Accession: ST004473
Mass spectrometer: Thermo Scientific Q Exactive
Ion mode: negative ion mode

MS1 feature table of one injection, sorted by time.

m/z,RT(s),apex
411.984,247,5.7e4
184.062,247,5.5e4
513.996,247,4.8e4
215.015,247,4.6e4
187.134,247,4.2e4
71.014,248,1.7e5
263.115,248,7.6e4
169.007,250,9.8e4
74.024,250,4.1e4
116.004,251,1.9e5
118.001,251,1.3e5
171.004,251,1.1e5
222.011,251,1.0e5
193.108,251,7.6e4
97.965,251,6.9e4
226.005,251,6.2e4
342.080,251,6.2e4
194.906,251,5.2e4
137.892,251,4.7e4
119.035,251,3.5e4
76.970,253,1.8e5
210.932,253,1.7e5
187.051,253,1.4e5
312.909,253,1.2e5
86.025,253,1.0e5
95.980,253,9.4e4
329.923,253,7.8e4
96.977,253,6.9e4
250.982,253,6.5e4
254.939,253,4.1e4
209.934,253,3.8e4
74.962,253,3.7e4
136.892,254,3.8e5
330.919,254,3.5e5
132.900,254,5.7e4
165.041,254,4.2e4
258.921,256,2.3e5
135.895,256,1.4e5
276.978,256,9.0e4
152.884,256,7.6e4
172.958,256,5.8e4
300.968,256,4.2e4
278.975,256,4.0e4
259.921,256,3.8e4
181.062,257,2.7e5
173.004,257,1.9e5
128.999,257,1.6e5
108.902,257,1.3e5
175.001,257,6.4e4
174.964,257,5.2e4
92.957,257,4.5e4
115.004,257,3.5e4
98.967,258,2.3e5
224.008,258,1.4e5
130.996,258,1.1e5
276.932,258,1.1e5
110.899,258,1.1e5
150.887,258,8.1e4
257.925,258,5.6e4
184.000,258,4.5e4
92.899,258,4.3e4
182.003,260,4.4e4
166.984,260,4.3e4
220.971,260,4.2e4
156.999,260,4.1e4
236.033,260,4.1e4
252.055,261,1.0e5
254.052,261,3.8e4
531.124,263,1.6e5
442.144,263,1.4e5
406.428,263,9.4e4
478.121,263,6.2e4
378.137,263,6.1e4
584.128,263,5.1e4
535.118,263,4.4e4
480.118,263,4.1e4
78.986,263,3.5e4
586.125,264,5.9e4
219.176,266,3.6e5
172.088,266,1.7e5
80.965,266,5.3e4
263.098,266,3.8e4
405.905,267,5.5e4
179.038,269,2.1e5
216.078,270,1.3e5
124.052,272,2.1e5
142.020,272,3.5e4
187.051,276,8.8e4
237.003,276,4.0e4
205.062,278,3.2e5
241.039,278,5.4e4
202.929,278,4.5e4
220.179,282,5.8e4
136.040,283,5.9e4
109.041,286,1.8e5
118.970,286,4.2e4
107.036,286,3.7e4
148.040,288,3.7e5
158.046,292,2.2e5
184.062,294,9.3e4
371.102,295,8.8e4
305.115,295,5.0e4
283.084,295,4.7e4
335.125,298,2.0e5
143.027,306,3.8e4
141.030,306,3.8e4
349.997,309,3.5e4
927.010,317,3.9e4
703.501,322,4.1e4
158.127,322,3.9e4
650.499,322,3.5e4
943.347,325,4.0e4
804.004,326,3.6e4
195.889,329,4.9e4
179.038,332,9.3e4
141.030,332,4.7e4
755.507,333,5.7e4
980.678,333,3.6e4
301.108,336,6.9e4
694.334,336,4.2e4
733.996,339,4.0e4
695.001,341,4.4e4
335.125,342,1.7e5
502.319,342,3.7e4
371.102,344,8.2e4
333.110,346,4.3e4
140.922,348,6.0e4
838.339,349,4.0e4
603.666,349,3.6e4
494.484,351,3.6e4
142.919,354,5.8e4
758.502,355,6.1e4
390.988,355,4.8e4
943.346,357,6.4e4
820.339,357,4.0e4
782.008,358,7.5e4
946.674,358,3.6e4
837.675,360,4.7e4
463.488,360,4.3e4
704.500,361,5.4e4
757.504,362,6.8e4
892.009,362,5.1e4
915.514,362,4.5e4
695.002,362,4.5e4
944.511,362,3.5e4
620.003,364,5.3e4
818.341,364,4.3e4
764.008,365,6.7e4
945.509,365,3.9e4
759.501,365,3.7e4
608.326,365,3.6e4
546.489,367,5.2e4
89.942,367,3.6e4
729.005,368,4.9e4
495.662,368,4.5e4
291.210,368,4.0e4
728.007,370,6.4e4
440.483,370,5.1e4
182.003,370,4.9e4
248.080,371,5.6e4
704.500,371,5.1e4
756.505,373,6.0e4
929.006,373,5.2e4
916.512,373,4.9e4
732.998,373,4.7e4
838.340,373,4.4e4
948.006,373,4.4e4
787.999,373,4.1e4
534.991,373,3.8e4
227.087,374,7.1e4
919.507,374,5.3e4
205.039,375,6.6e4
589.327,375,6.6e4
804.668,375,6.0e4
607.660,375,5.1e4
121.053,377,6.1e4
187.039,378,5.9e4
748.337,378,4.3e4
250.145,378,4.1e4
391.653,380,5.2e4
924.347,380,5.2e4
593.501,381,5.9e4
890.009,381,5.0e4
944.512,381,4.4e4
521.984,381,3.8e4
161.047,383,6.7e4
478.660,383,5.0e4
835.510,383,4.1e4
395.275,383,3.8e4
108.046,384,1.3e5
254.971,384,4.5e4
836.342,384,3.9e4
150.115,384,3.5e4
151.059,385,2.4e5
357.482,385,5.3e4
677.999,385,4.5e4
170.071,385,4.5e4
149.997,385,3.7e4
804.002,387,1.1e5
502.319,387,6.3e4
